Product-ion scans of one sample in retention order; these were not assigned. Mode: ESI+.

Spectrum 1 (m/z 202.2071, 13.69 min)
202.2074 ... 1000; 128.9531 ... 21; 103.0941 ... 8; 142.1589 ... 8; 175.0740 ... 6; 102.0909 ... 5

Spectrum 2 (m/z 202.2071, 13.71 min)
184.1826 ... 1000; 185.0870 ... 507; 147.0741 ... 422; 161.1127 ... 390; 116.0140 ... 292; 81.0361 ... 188; 142.0717 ... 147; 192.9783 ... 131; 133.1111 ... 121; 161.9893 ... 120; 96.0340 ... 112; 181.7802 ... 109; 115.1157 ... 93; 105.1181 ... 93

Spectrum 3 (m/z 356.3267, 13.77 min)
338.3333 ... 1000; 320.2249 ... 651; 339.2707 ... 474; 318.2910 ... 208; 267.0164 ... 174; 233.1502 ... 131; 310.2030 ... 121; 272.2182 ... 107; 293.3309 ... 99; 202.2426 ... 90; 311.2517 ... 79; 297.1232 ... 74; 228.2010 ... 74; 227.1035 ... 71

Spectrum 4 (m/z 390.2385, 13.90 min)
306.2271 ... 1000; 307.1685 ... 196; 362.2831 ... 57; 223.1075 ... 39

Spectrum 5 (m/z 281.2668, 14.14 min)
264.2345 ... 1000; 246.2057 ... 470; 263.2234 ... 464; 265.2359 ... 169; 245.1990 ... 112; 247.2781 ... 103; 207.1187 ... 43; 225.2047 ... 41; 223.2523 ... 38; 179.1953 ... 38; 235.1929 ... 37; 163.1350 ... 30; 221.1916 ... 29; 165.2067 ... 27

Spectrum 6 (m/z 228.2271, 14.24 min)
211.1966 ... 1000; 193.1863 ... 889; 191.1796 ... 180; 115.0946 ... 105; 136.1201 ... 93; 129.1104 ... 81; 137.1237 ... 71; 143.1260 ... 69; 192.1826 ... 69; 110.1046 ... 67; 126.0993 ... 67; 98.1040 ... 65; 112.1197 ... 60; 111.1167 ... 59

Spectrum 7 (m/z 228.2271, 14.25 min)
211.1829 ... 1000; 193.1393 ... 444; 192.2303 ... 34

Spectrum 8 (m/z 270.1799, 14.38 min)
253.2334 ... 1000; 252.2585 ... 755; 234.2037 ... 226; 235.1573 ... 209; 217.0723 ... 156; 242.2621 ... 129; 111.0315 ... 74; 206.9794 ... 61; 212.1798 ... 58; 184.9945 ... 56; 180.1802 ... 55; 81.0258 ... 46; 228.1440 ... 42; 196.1270 ... 40

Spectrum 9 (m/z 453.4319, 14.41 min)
226.2694 ... 1000; 435.3185 ... 881; 228.2108 ... 749; 227.1585 ... 608; 312.3480 ... 488; 255.2098 ... 314; 436.3782 ... 231; 393.3607 ... 220; 395.4302 ... 203; 374.4089 ... 172; 282.2721 ... 127; 369.2134 ... 124; 418.4018 ... 119; 411.4319 ... 94

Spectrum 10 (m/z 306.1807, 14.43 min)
289.2586 ... 1000; 271.2926 ... 509; 222.1921 ... 344; 290.1913 ... 300; 223.2003 ... 275; 288.3116 ... 242; 184.1675 ... 204; 183.1396 ... 109; 224.1908 ... 98; 251.0443 ... 93; 170.1940 ... 68; 250.1965 ... 66; 165.1311 ... 65; 210.2383 ... 63

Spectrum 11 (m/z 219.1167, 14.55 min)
91.0812 ... 1000; 141.0533 ... 449; 201.1664 ... 241; 163.1205 ... 224; 149.1303 ... 192; 178.1471 ... 181; 191.0503 ... 169; 135.0863 ... 129; 121.0091 ... 92; 95.0477 ... 82; 161.0975 ... 80; 123.0790 ... 59; 162.1953 ... 44; 189.1057 ... 43

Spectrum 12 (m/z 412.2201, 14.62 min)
355.1503 ... 1000; 356.1580 ... 759; 412.2199 ... 716; 313.1523 ... 188; 164.9206 ... 88; 369.2144 ... 38; 257.0894 ... 35; 328.1635 ... 26

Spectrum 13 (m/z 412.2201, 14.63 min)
356.2147 ... 1000; 355.1867 ... 300; 369.3047 ... 140; 357.2472 ... 86; 313.1456 ... 68; 394.4344 ... 39; 395.3791 ... 32; 370.2812 ... 26

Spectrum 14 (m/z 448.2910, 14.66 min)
390.2326 ... 1000; 430.3153 ... 208; 432.1138 ... 164; 440.0635 ... 138; 290.1821 ... 130; 388.2770 ... 130; 431.3102 ... 123; 403.3192 ... 99; 142.0954 ... 98; 390.8818 ... 88; 141.0302 ... 84; 363.2104 ... 83; 417.2392 ... 61; 363.9992 ... 56

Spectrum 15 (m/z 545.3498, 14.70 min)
527.3794 ... 1000; 528.2442 ... 293; 460.0619 ... 206; 485.3827 ... 195; 464.2345 ... 193; 487.2102 ... 187; 184.1678 ... 180; 503.1448 ... 172; 535.7631 ... 164; 488.2481 ... 158; 415.9011 ... 149; 513.4986 ... 142; 185.0587 ... 136; 460.9887 ... 129

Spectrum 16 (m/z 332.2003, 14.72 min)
315.1694 ... 1000; 314.2461 ... 481; 296.3042 ... 408; 297.2399 ... 391; 183.0367 ... 139; 279.2703 ... 127; 149.1168 ... 112; 277.1800 ... 107; 305.2499 ... 90; 304.2165 ... 89; 210.7558 ... 84; 193.0583 ... 76; 248.0598 ... 72; 315.9940 ... 70

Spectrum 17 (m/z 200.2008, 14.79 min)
200.2011 ... 1000; 102.0912 ... 10

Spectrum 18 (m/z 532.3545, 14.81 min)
375.1721 ... 1000; 431.2342 ... 789; 487.2968 ... 279; 532.3577 ... 55; 319.1064 ... 41

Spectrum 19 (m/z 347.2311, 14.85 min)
234.1638 ... 1000; 220.1449 ... 907; 206.0726 ... 470; 248.1729 ... 427; 329.3215 ... 275; 300.3083 ... 181; 262.1809 ... 162; 288.3077 ... 92; 287.2643 ... 92; 221.1995 ... 72; 235.2599 ... 69; 202.1040 ... 69; 188.1710 ... 66; 192.1250 ... 57

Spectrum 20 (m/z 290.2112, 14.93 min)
273.1908 ... 1000; 262.2424 ... 782; 194.0738 ... 662; 272.1808 ... 402; 208.2087 ... 399; 192.1672 ... 156; 263.2221 ... 127; 188.0401 ... 107; 222.2585 ... 100; 206.1331 ... 92; 178.1365 ... 85; 119.0832 ... 81; 205.0783 ... 62; 245.2413 ... 60

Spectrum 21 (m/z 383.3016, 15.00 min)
157.8970 ... 1000; 309.2413 ... 159; 149.0595 ... 139; 248.1983 ... 124; 353.7800 ... 103; 261.1519 ... 84; 265.0203 ... 76; 181.0846 ... 72; 92.0275 ... 70; 130.9577 ... 69; 199.1037 ... 63

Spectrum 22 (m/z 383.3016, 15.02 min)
365.2466 ... 1000; 323.2514 ... 331; 261.0679 ... 327; 325.3648 ... 192; 366.2631 ... 156; 309.3136 ... 146; 347.3276 ... 115; 295.0895 ... 112; 251.2090 ... 110; 327.2044 ... 105; 301.2425 ... 99; 149.0891 ... 97; 267.1904 ... 92; 248.1236 ... 79

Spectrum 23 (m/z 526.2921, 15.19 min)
385.2820 ... 1000; 509.3983 ... 709; 508.3298 ... 129; 227.1117 ... 113

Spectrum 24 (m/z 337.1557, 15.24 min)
337.1547 ... 1000; 319.2617 ... 117; 109.1003 ... 81; 191.1808 ... 70; 239.1840 ... 67; 333.7660 ... 66; 161.9050 ... 60; 264.0038 ... 53; 118.8548 ... 53; 107.0859 ... 52; 113.0613 ... 50; 266.2996 ... 49

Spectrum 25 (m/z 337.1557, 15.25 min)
319.2505 ... 1000; 281.2588 ... 215; 320.2525 ... 194; 301.3279 ... 111; 263.2257 ... 108; 292.2987 ... 88; 279.1838 ... 65; 207.2060 ... 62; 283.1697 ... 57; 139.1348 ... 56; 309.3586 ... 56; 209.1971 ... 54; 295.2260 ... 47; 134.9959 ... 47

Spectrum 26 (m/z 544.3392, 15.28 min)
183.9657 ... 1000; 526.3436 ... 880; 485.2084 ... 115; 527.2904 ... 46; 124.8480 ... 21

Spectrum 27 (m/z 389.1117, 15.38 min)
371.3839 ... 1000; 372.3603 ... 309; 273.2697 ... 169; 347.2449 ... 163; 344.3105 ... 153; 329.2733 ... 131; 304.2233 ... 98; 203.1306 ... 95; 353.1665 ... 91; 135.0926 ... 90; 163.1083 ... 77; 207.1808 ... 74; 357.2310 ... 71; 233.2535 ... 63

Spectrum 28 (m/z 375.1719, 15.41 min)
319.1091 ... 1000; 263.0466 ... 594; 375.1719 ... 450

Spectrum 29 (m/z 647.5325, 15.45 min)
535.4482 ... 1000; 508.4642 ... 574; 600.6147 ... 315; 563.4639 ... 162; 629.6155 ... 140; 536.5533 ... 102; 471.4852 ... 60; 509.5340 ... 54; 601.7198 ... 50; 630.6740 ... 48; 589.5205 ... 46; 526.5976 ... 46; 396.3771 ... 43; 467.3692 ... 41

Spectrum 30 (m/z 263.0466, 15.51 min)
245.2164 ... 1000; 135.0258 ... 82; 149.0697 ... 77; 109.0159 ... 77; 175.1022 ... 75; 165.0231 ... 62; 123.0525 ... 61; 163.1666 ... 58; 95.0588 ... 57; 189.1697 ... 51; 137.1382 ... 50; 179.1381 ... 43; 161.1521 ... 38; 217.1523 ... 30

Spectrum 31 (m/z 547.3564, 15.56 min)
375.1712 ... 1000; 184.0733 ... 700; 133.0855 ... 564; 167.9795 ... 441; 207.9988 ... 342; 292.2352 ... 295; 431.2373 ... 289; 185.9907 ... 286; 185.0785 ... 229; 291.2330 ... 212; 186.0787 ... 207; 248.2084 ... 203; 504.2151 ... 199; 485.2061 ... 195

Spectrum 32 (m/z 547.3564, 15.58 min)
487.3246 ... 1000; 530.4244 ... 469; 505.3311 ... 143; 488.3541 ... 90; 486.3245 ... 87; 529.4224 ... 83; 407.3526 ... 21

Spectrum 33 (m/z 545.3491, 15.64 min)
529.3954 ... 1000; 487.3400 ... 320; 528.4247 ... 214; 485.3293 ... 124; 184.1421 ... 62; 530.0452 ... 47; 185.1010 ... 39; 403.1745 ... 38; 527.4860 ... 36; 208.0171 ... 30; 186.0647 ... 28

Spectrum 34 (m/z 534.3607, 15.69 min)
377.1782 ... 1000; 376.1754 ... 816; 433.2408 ... 799; 432.2375 ... 370; 489.3033 ... 303; 375.1721 ... 171; 488.3017 ... 46; 534.3590 ... 39; 320.1113 ... 38; 321.1170 ... 38; 520.9254 ... 21

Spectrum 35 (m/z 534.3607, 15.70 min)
489.3468 ... 1000; 488.3844 ... 222; 433.2828 ... 160; 432.2814 ... 88

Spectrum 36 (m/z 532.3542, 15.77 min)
432.2379 ... 1000; 376.1754 ... 909; 375.1724 ... 453; 488.3011 ... 386; 431.2344 ... 250; 320.1145 ... 29; 319.1061 ... 29; 487.3018 ... 27

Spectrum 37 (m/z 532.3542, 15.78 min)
488.3448 ... 1000; 432.2743 ... 184; 487.4742 ... 181; 431.2809 ... 62

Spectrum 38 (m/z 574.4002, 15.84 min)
529.4586 ... 1000; 389.3728 ... 848; 556.5277 ... 736; 487.5534 ... 469; 557.6649 ... 330; 403.2869 ... 301; 525.4114 ... 252; 292.2249 ... 241; 516.4382 ... 237; 376.3721 ... 231; 534.2653 ... 227; 558.4843 ... 225; 261.1330 ... 222; 555.9017 ... 219

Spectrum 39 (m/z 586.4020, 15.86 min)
569.5419 ... 1000; 568.6767 ... 468; 487.2802 ... 322; 525.4071 ... 298; 526.3499 ... 293; 530.3652 ... 266; 512.3002 ... 241; 501.3118 ... 196; 541.7579 ... 186; 497.5089 ... 169; 413.0040 ... 152; 547.4736 ... 151; 265.2128 ... 146; 528.4028 ... 120

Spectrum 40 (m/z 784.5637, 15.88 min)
298.2770 ... 1000; 280.3517 ... 433; 766.5875 ... 392; 207.9228 ... 159; 725.6097 ... 104; 728.6691 ... 103; 697.6641 ... 91; 605.3931 ... 90; 577.6628 ... 87; 487.4837 ... 80; 767.5931 ... 78; 663.6144 ... 69; 548.0370 ... 53; 711.5819 ... 50

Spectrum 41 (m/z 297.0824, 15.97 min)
219.1003 ... 1000; 281.0528 ... 689; 279.2111 ... 544; 280.2516 ... 334; 181.1534 ... 147; 193.0959 ... 91; 205.1365 ... 91; 141.0920 ... 65; 244.2635 ... 41; 262.2880 ... 40; 151.1757 ... 40; 251.2288 ... 39; 239.1424 ... 38; 167.0880 ... 34

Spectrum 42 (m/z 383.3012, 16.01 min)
365.2725 ... 1000; 261.2059 ... 406; 311.3327 ... 373; 325.3186 ... 295; 327.2120 ... 282; 366.3011 ... 203; 323.3087 ... 181; 294.2870 ... 158; 337.3286 ... 148; 338.3946 ... 105; 271.1289 ... 104; 149.1413 ... 102; 247.2943 ... 96; 295.2399 ... 95

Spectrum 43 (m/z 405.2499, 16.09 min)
303.1812 ... 1000; 375.2512 ... 605; 291.1941 ... 217; 321.1920 ... 82; 405.2514 ... 37; 219.1230 ... 29; 135.0671 ... 27

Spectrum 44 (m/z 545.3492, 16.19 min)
184.0731 ... 1000; 104.1067 ... 313; 185.0768 ... 201; 527.3320 ... 88; 105.1103 ... 70; 485.2104 ... 29; 259.1122 ... 23; 299.7787 ... 20

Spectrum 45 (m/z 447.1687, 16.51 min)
391.1478 ... 1000; 335.1276 ... 994; 429.3107 ... 291; 279.0938 ... 267; 431.1421 ... 246; 289.1899 ... 216; 141.0757 ... 189; 271.2615 ... 164; 259.0696 ... 159; 223.0176 ... 93; 307.2095 ... 84; 215.1544 ... 83; 392.2160 ... 83; 241.0374 ... 55

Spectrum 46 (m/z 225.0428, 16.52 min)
166.9571 ... 1000; 209.0292 ... 923; 105.0333 ... 347; 207.0801 ... 244; 211.0092 ... 190; 184.8891 ... 183; 197.0956 ... 181; 137.0969 ... 114; 158.8598 ... 96; 187.0082 ... 85; 131.9802 ... 85; 152.1383 ... 83; 93.0503 ... 83

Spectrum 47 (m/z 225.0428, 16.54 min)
207.1846 ... 1000; 209.0618 ... 490; 165.1429 ... 199; 151.0514 ... 167; 183.1769 ... 154; 179.1827 ... 125; 210.9871 ... 125; 189.1931 ... 113; 209.9193 ... 102; 168.9980 ... 100; 95.0457 ... 81; 167.1980 ... 77; 141.1600 ... 63; 97.1031 ... 61

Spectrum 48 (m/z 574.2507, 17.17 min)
463.2216 ... 1000; 167.9796 ... 466; 528.2452 ... 465; 485.2035 ... 272; 574.2505 ... 179; 176.9925 ... 126; 185.9901 ... 106; 124.9373 ... 86; 464.2255 ... 69; 184.0726 ... 64; 90.9764 ... 62; 226.0210 ... 58; 531.2051 ... 48; 512.2255 ... 46

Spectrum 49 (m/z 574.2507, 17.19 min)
528.2757 ... 1000; 529.4033 ... 361; 506.2805 ... 232; 463.3051 ... 225; 507.3773 ... 106; 512.3843 ... 74; 557.4348 ... 59; 464.2773 ... 47; 556.4526 ... 41; 513.3645 ... 41; 167.9528 ... 40; 531.3322 ... 37; 184.0405 ... 30; 514.2907 ... 30

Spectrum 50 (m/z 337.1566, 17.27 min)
337.1557 ... 1000; 319.2633 ... 48; 167.1891 ... 30; 123.1171 ... 29; 306.8996 ... 27; 155.9964 ... 25; 221.8407 ... 22; 170.0458 ... 21; 333.7664 ... 20

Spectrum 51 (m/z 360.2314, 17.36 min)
342.3396 ... 1000; 343.2362 ... 691; 297.3348 ... 265; 274.9938 ... 230; 303.2077 ... 179; 304.3136 ... 164; 315.2755 ... 152; 301.1017 ... 146; 317.1351 ... 138; 332.2366 ... 127; 263.3213 ... 109; 268.1094 ... 84; 314.3014 ... 84; 279.1721 ... 81

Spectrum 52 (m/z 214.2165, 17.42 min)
157.8260 ... 1000; 197.0374 ... 627; 161.1323 ... 305; 179.1748 ... 254; 169.1793 ... 221; 196.1191 ... 209; 87.9836 ... 129; 136.9760 ... 120; 155.1317 ... 115; 178.0886 ... 86; 154.1277 ... 79; 168.2188 ... 72; 116.1054 ... 69; 147.1038 ... 69

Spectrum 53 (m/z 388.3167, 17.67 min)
269.2474 ... 1000; 128.9537 ... 71; 255.2319 ... 50; 335.6600 ... 48; 341.0599 ... 46; 341.3155 ... 46; 123.0526 ... 46; 245.9108 ... 44; 117.1040 ... 41; 297.2035 ... 40; 165.8518 ... 39

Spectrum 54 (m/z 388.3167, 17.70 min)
269.2756 ... 1000; 371.3321 ... 792; 370.3235 ... 305; 328.2662 ... 179; 325.2702 ... 147; 343.2336 ... 78; 329.0648 ... 66; 255.2061 ... 60; 270.2093 ... 52; 344.2497 ... 52; 345.1284 ... 49; 332.1646 ... 46; 327.1551 ... 45; 373.0584 ... 43

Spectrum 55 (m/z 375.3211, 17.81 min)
188.0371 ... 1000; 172.1551 ... 826; 135.0198 ... 645; 319.1136 ... 547; 125.0121 ... 356; 107.0076 ... 344; 216.2238 ... 277; 155.0885 ... 277; 357.3327 ... 256; 111.0403 ... 246; 170.1050 ... 225; 142.1167 ... 202; 92.9799 ... 198; 153.0302 ... 160

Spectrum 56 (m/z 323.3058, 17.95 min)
305.2497 ... 1000; 278.2347 ... 523; 306.2610 ... 325; 307.3501 ... 225; 268.1989 ... 216; 263.2407 ... 114; 277.3457 ... 95; 163.1371 ... 87; 123.1020 ... 79; 245.2180 ... 75; 264.3266 ... 64; 212.2140 ... 63; 308.0587 ... 58; 239.3025 ... 53

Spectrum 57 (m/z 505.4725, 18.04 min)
364.3240 ... 1000; 487.4909 ... 261; 488.3883 ... 238; 278.2355 ... 229; 489.2527 ... 55; 261.2702 ... 48; 445.4466 ... 28; 243.1994 ... 26; 461.3271 ... 24; 420.4077 ... 23; 460.3825 ... 20; 469.5657 ... 20

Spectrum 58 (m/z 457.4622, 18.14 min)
229.2333 ... 1000; 228.2071 ... 609; 230.2176 ... 553; 439.4575 ... 21

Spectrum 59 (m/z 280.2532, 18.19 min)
263.2649 ... 1000; 245.2206 ... 347; 262.2574 ... 61; 224.2042 ... 40; 178.1525 ... 29; 165.1984 ... 27; 184.2160 ... 26; 179.1860 ... 26; 183.2095 ... 25; 206.1991 ... 23; 164.1253 ... 22; 264.1443 ... 21; 210.1995 ... 21; 156.0869 ... 21

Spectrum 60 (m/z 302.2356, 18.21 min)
302.2347 ... 1000; 285.2195 ... 367; 284.3510 ... 121; 267.1849 ... 105; 187.1006 ... 31; 201.0610 ... 24; 218.2178 ... 22; 256.2775 ... 19; 246.2091 ... 18; 257.0530 ... 17; 239.1229 ... 17; 150.0573 ... 16; 245.0266 ... 16; 163.1751 ... 15

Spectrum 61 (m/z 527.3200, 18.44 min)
510.2889 ... 1000; 454.1503 ... 724; 398.1303 ... 660; 191.0129 ... 591; 509.4766 ... 245; 452.9195 ... 133; 484.2578 ... 104; 134.9929 ... 57; 464.3146 ... 50; 467.2512 ... 40; 339.3112 ... 38; 470.5557 ... 36; 442.1023 ... 29; 483.4660 ... 28

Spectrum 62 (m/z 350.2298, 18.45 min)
210.1100 ... 1000; 350.2299 ... 396; 192.0994 ... 294; 290.1465 ... 27; 333.2776 ... 22

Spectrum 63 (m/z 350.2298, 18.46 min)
210.0670 ... 1000; 192.1240 ... 407; 290.2131 ... 217; 333.3110 ... 144; 332.3854 ... 124; 210.9864 ... 44; 193.0599 ... 26; 291.1844 ... 22

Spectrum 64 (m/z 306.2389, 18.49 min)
306.2411 ... 1000; 288.3016 ... 113; 289.3154 ... 106; 251.0464 ... 38; 271.2801 ... 35; 165.1454 ... 35; 180.1150 ... 26; 260.2594 ... 25; 270.2190 ... 20; 264.1254 ... 20; 265.1841 ... 17; 247.0414 ... 17; 243.1797 ... 16; 290.2741 ... 15

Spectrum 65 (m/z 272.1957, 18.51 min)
254.2341 ... 1000; 255.1982 ... 696; 212.1154 ... 124; 155.0356 ... 123; 212.9719 ... 120; 245.1683 ... 77; 150.1317 ... 74; 209.1231 ... 66; 190.0907 ... 59; 147.1600 ... 57; 191.1036 ... 56; 116.0200 ... 53; 214.0718 ... 46; 236.2110 ... 45

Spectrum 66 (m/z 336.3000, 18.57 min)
318.3044 ... 1000; 280.1654 ... 506; 319.2797 ... 465; 294.2350 ... 369; 295.1343 ... 249; 193.0133 ... 190; 123.9657 ... 183; 292.1533 ... 182; 277.1327 ... 163; 138.0919 ... 161; 285.1019 ... 138; 308.3224 ... 134; 250.2736 ... 125; 268.1849 ... 123

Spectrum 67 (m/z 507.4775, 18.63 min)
489.3579 ... 1000; 447.4618 ... 474; 490.3669 ... 441; 393.9344 ... 291; 422.3038 ... 261; 279.2975 ... 223; 409.3360 ... 219; 449.3142 ... 190; 435.5233 ... 162; 419.3506 ... 141; 426.3403 ... 133; 450.3618 ... 122; 423.3016 ... 121; 428.3477 ... 112

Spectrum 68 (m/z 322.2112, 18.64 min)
322.2118 ... 1000; 236.1713 ... 5

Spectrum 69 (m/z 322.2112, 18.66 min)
304.2735 ... 1000; 305.1927 ... 688; 286.3397 ... 231; 263.2000 ... 163; 276.1350 ... 161; 287.3376 ... 120; 264.2692 ... 117; 280.2315 ... 101; 294.2648 ... 99; 279.1326 ... 88; 210.0562 ... 78; 277.0941 ... 70; 239.0984 ... 68; 122.9851 ... 64

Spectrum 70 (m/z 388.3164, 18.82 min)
371.3387 ... 1000; 269.1939 ... 629; 370.3009 ... 551; 332.2330 ... 230; 290.1656 ... 167; 328.1128 ... 167; 343.2328 ... 154; 329.3215 ... 144; 349.9144 ... 143; 347.1614 ... 139; 325.2910 ... 138; 300.2188 ... 118; 275.1155 ... 110; 309.3730 ... 105

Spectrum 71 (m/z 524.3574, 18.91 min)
184.0190 ... 1000; 506.4071 ... 530; 184.9740 ... 153; 186.0244 ... 83; 507.4493 ... 40; 524.3520 ... 35; 504.4948 ... 23

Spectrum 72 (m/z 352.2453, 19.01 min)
334.3980 ... 1000; 335.2937 ... 904; 317.3958 ... 138; 310.3744 ... 115; 292.2174 ... 107; 194.1747 ... 83; 210.2346 ... 71; 337.1345 ... 67; 293.2308 ... 56; 294.1968 ... 55; 289.2585 ... 46; 311.3289 ... 42; 237.2354 ... 39; 200.1264 ... 37

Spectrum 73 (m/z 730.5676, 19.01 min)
173.1534 ... 1000; 115.1116 ... 435; 117.0908 ... 419; 255.2322 ... 243; 227.1998 ... 204; 128.9529 ... 104; 184.0723 ... 57; 459.2441 ... 51; 223.8638 ... 49; 351.0876 ... 49; 717.6321 ... 46; 325.7107 ... 45; 405.2046 ... 44; 688.1919 ... 44

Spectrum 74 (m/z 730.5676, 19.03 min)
713.5546 ... 1000; 173.0358 ... 220; 231.1195 ... 130; 712.3433 ... 71; 347.2256 ... 51; 289.1559 ... 48; 291.1797 ... 34; 233.1679 ... 33; 227.1888 ... 29; 405.2698 ... 27; 423.3447 ... 24; 714.2068 ... 24; 465.3672 ... 23

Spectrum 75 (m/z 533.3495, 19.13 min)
392.3248 ... 1000; 515.4659 ... 189; 488.4184 ... 185; 391.4339 ... 79; 487.5325 ... 76; 473.4078 ... 59; 524.8937 ... 51; 432.3762 ... 50; 516.2763 ... 38; 475.4887 ... 37; 477.3967 ... 29; 339.2644 ... 27; 364.3075 ... 25; 497.3860 ... 24

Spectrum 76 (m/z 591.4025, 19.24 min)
533.3439 ... 1000; 574.5099 ... 134; 573.4355 ... 117; 555.8416 ... 58; 505.3229 ... 40; 471.3460 ... 39; 575.6342 ... 34; 393.1553 ... 32; 531.4926 ... 29; 506.2244 ... 24; 255.1368 ... 22

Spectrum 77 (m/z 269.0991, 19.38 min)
251.2008 ... 1000; 252.2496 ... 394; 187.0743 ... 119; 223.2445 ... 111; 227.2347 ... 102; 237.2786 ... 94; 109.1383 ... 89; 149.1342 ... 73; 209.2224 ... 70; 135.0976 ... 67; 123.1316 ... 67; 241.1932 ... 61; 137.0608 ... 59; 169.1488 ... 58

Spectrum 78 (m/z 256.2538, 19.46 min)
239.2152 ... 1000; 221.2177 ... 523; 238.2489 ... 134; 219.2044 ... 78; 220.2159 ... 76; 239.8601 ... 38; 129.0855 ... 23; 185.1543 ... 21

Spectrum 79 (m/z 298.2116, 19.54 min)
280.2588 ... 1000; 281.3206 ... 242; 263.2419 ... 113; 253.2973 ... 112; 270.3407 ... 50; 262.1666 ... 48; 220.1859 ... 33; 219.2386 ... 30; 141.0999 ... 23; 268.2961 ... 22

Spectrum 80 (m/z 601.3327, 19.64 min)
184.0734 ... 1000; 185.0765 ... 203; 341.3026 ... 155; 508.4828 ... 65; 255.2450 ... 61; 489.2038 ... 57; 185.9693 ... 56; 415.1805 ... 50; 468.7418 ... 49; 459.9832 ... 49

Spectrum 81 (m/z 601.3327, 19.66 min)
583.4549 ... 1000; 184.0715 ... 539; 341.3923 ... 452; 584.5009 ... 391; 312.2156 ... 246; 565.3970 ... 186; 528.4245 ... 168; 544.4454 ... 165; 517.7526 ... 146; 310.3766 ... 144; 335.1352 ... 130; 472.3491 ... 128; 348.2562 ... 119; 541.4343 ... 116

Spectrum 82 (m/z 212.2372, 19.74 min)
195.1385 ... 1000; 177.1482 ... 375; 194.1999 ... 97; 114.0694 ... 40; 156.1389 ... 29; 142.1236 ... 26; 137.1814 ... 24; 153.1425 ... 24; 81.0379 ... 20

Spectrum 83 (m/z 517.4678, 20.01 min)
459.2486 ... 1000; 499.5040 ... 593; 457.3027 ... 536; 500.3914 ... 411; 443.3426 ... 406; 238.1633 ... 369; 391.9373 ... 355; 482.3936 ... 307; 395.2404 ... 216; 311.3014 ... 208; 461.3832 ... 202; 455.3051 ... 168; 370.2518 ... 157; 442.2646 ... 147

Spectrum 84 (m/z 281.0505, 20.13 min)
263.2573 ... 1000; 264.2827 ... 938; 245.2998 ... 372; 246.2622 ... 357; 221.2458 ... 54; 111.0646 ... 43; 165.1478 ... 43; 151.1854 ... 38; 161.1357 ... 31; 125.0537 ... 31; 150.1380 ... 31; 189.1600 ... 31; 149.0828 ... 27; 184.1974 ... 26

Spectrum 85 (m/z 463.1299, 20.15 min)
445.3871 ... 1000; 446.1700 ... 699; 444.4270 ... 255; 403.3159 ... 223; 305.3098 ... 90; 427.5163 ... 81; 249.1192 ... 70; 404.4128 ... 64; 391.2195 ... 56; 387.4248 ... 55; 203.1791 ... 53; 389.2912 ... 50; 309.2479 ... 49; 378.1607 ... 49

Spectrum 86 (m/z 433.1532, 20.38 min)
377.0790 ... 1000; 335.1723 ... 682; 320.9825 ... 245; 279.0647 ... 231; 271.1780 ... 96; 215.0828 ... 71; 244.9446 ... 70; 222.9562 ... 65; 378.0331 ... 23

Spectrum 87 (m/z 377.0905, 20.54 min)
321.0466 ... 1000; 279.1059 ... 107; 322.0526 ... 43; 223.0756 ... 40; 345.2619 ... 39; 359.3822 ... 35; 215.2056 ... 26; 317.2179 ... 20

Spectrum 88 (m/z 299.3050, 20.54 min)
282.2747 ... 1000; 97.1015 ... 826; 223.8903 ... 711; 110.0831 ... 604

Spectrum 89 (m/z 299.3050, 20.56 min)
281.2465 ... 1000; 253.2066 ... 238; 283.2140 ... 179; 264.2395 ... 166; 254.1965 ... 162; 199.1488 ... 146; 239.2470 ... 142; 267.2443 ... 138; 263.1414 ... 136; 203.1094 ... 118; 246.2332 ... 111; 240.0948 ... 89; 255.2149 ... 81; 243.1652 ... 79

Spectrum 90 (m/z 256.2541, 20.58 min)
239.1651 ... 1000; 221.1769 ... 473; 219.1672 ... 86; 238.1977 ... 81; 171.1301 ... 21

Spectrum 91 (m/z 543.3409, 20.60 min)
485.3196 ... 1000; 526.4871 ... 661; 525.4240 ... 601; 487.3068 ... 599; 458.2414 ... 359; 534.8522 ... 218; 459.2059 ... 183; 469.3728 ... 176; 349.3522 ... 164; 483.3127 ... 145; 508.2714 ... 137; 480.5012 ... 112; 416.1798 ... 95; 373.3325 ... 92

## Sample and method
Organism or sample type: Homo sapiens
Acquired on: LTQ Orbitrap Velos
Preparation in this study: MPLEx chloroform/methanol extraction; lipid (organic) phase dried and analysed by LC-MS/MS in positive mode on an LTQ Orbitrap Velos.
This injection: treatment: icMERS-CoV infection; time: 24 hours; material: Calu-3 2B4 cells; method: lipidomics, positive mode
Study: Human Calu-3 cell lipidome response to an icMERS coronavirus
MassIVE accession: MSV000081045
